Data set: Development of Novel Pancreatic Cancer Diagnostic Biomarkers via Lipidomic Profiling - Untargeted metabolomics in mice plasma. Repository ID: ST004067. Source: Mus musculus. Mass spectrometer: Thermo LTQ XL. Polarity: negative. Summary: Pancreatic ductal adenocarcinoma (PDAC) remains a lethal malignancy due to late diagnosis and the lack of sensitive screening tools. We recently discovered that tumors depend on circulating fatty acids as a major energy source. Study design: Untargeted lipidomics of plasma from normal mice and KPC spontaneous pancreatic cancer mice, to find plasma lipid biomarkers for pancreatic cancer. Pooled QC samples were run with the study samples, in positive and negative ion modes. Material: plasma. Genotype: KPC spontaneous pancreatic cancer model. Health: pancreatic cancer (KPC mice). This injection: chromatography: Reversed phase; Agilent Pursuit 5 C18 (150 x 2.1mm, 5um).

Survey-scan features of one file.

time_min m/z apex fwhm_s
5.34 465.300 8.0e5 6
5.34 145.977 2.1e5 5
5.34 370.275 1.8e5 3
5.35 367.238 4.5e5 3
5.35 115.360 1.8e5 6
5.36 353.303 4.7e5 4
5.36 355.319 3.2e5 5
5.36 321.277 2.6e5 7
5.36 397.366 2.6e5 10
5.36 431.307 2.2e5 3
5.37 115.339 2.9e5 11
5.37 383.350 2.8e5 5
5.37 77.212 1.9e5 8
5.37 93.425 1.8e5 6
5.38 411.381 2.1e5 8
5.39 247.089 1.7e5 2
5.43 901.547 3.8e5 6
5.44 473.317 2.4e5 4
5.45 338.304 3.1e5 4
5.46 369.334 2.7e5 9
5.46 902.549 1.8e5 5
5.46 106.077 1.7e5 6
5.47 877.546 3.0e5 3
5.47 423.312 2.5e5 2
5.47 77.210 1.7e5 5
5.50 503.327 1.0e6 4
5.50 368.314 7.6e5 3
5.50 459.338 2.7e5 2
5.51 419.307 1.4e7 4
5.51 403.312 2.3e6 4
5.51 439.289 1.4e6 5
5.51 455.283 7.4e5 4
5.51 457.280 2.5e5 4
5.51 337.272 2.4e5 5
5.55 352.320 5.6e5 7
5.55 487.333 5.0e5 7
5.55 370.276 2.0e5 4
5.56 579.386 2.6e5 4
5.58 386.304 2.1e5 4
5.58 521.316 1.3e5 3
5.60 449.317 1.1e6 4
5.60 909.552 1.2e5 4
5.64 425.397 8.8e4 27
5.64 481.299 3.6e5 4
5.65 445.322 4.2e6 4
5.65 369.335 1.2e5 8
5.65 411.381 1.0e5 26
5.66 383.350 1.4e5 22
5.66 397.366 1.1e5 35
5.70 433.322 3.5e5 5
5.70 885.550 1.7e5 10
5.70 215.008 1.0e5 42
5.73 886.553 8.8e4 6
5.77 861.551 1.0e5 5
5.77 352.319 2.3e6 5
5.77 487.333 1.5e6 5
5.79 355.319 7.2e4 6
5.81 473.317 9.2e5 4
5.81 531.359 1.9e5 5
5.81 77.200 9.3e4 22
5.82 338.304 1.4e6 5
5.82 396.345 1.4e5 4
5.86 93.407 7.8e4 3
5.86 885.543 5.3e4 3
5.90 257.210 5.2e4 12
5.90 439.412 7.3e4 20
5.90 93.415 6.4e4 3
5.90 285.241 5.6e4 11
5.90 271.226 4.8e4 10
5.91 299.257 7.3e4 12
5.94 398.307 3.0e5 4
5.94 533.320 1.2e5 4
5.95 729.608 1.9e5 6
5.95 719.582 1.8e5 6
5.95 778.563 7.6e4 4
5.99 112.985 1.8e5 29
5.99 699.612 1.0e5 4
5.99 709.641 6.7e4 3
5.99 139.006 5.9e4 14
5.99 248.959 5.0e4 7
6.03 145.935 5.7e4 2
6.04 501.348 3.7e5 6
6.06 366.335 5.2e5 6
6.07 414.335 3.3e5 4
6.07 549.348 1.7e5 4
6.07 370.345 1.1e5 4
6.09 653.579 2.5e5 6
6.09 643.550 1.9e5 6
6.09 115.308 7.3e4 7
6.15 447.338 7.7e4 3
6.16 515.364 9.4e5 5
6.16 398.307 5.2e5 5
6.16 533.320 2.8e5 4
6.17 380.351 1.3e6 5
6.18 414.335 4.0e5 5
6.18 549.348 2.3e5 5
6.18 370.345 1.3e5 5
6.18 745.546 9.3e4 6
6.18 467.318 5.8e4 9
6.27 501.348 3.2e5 5
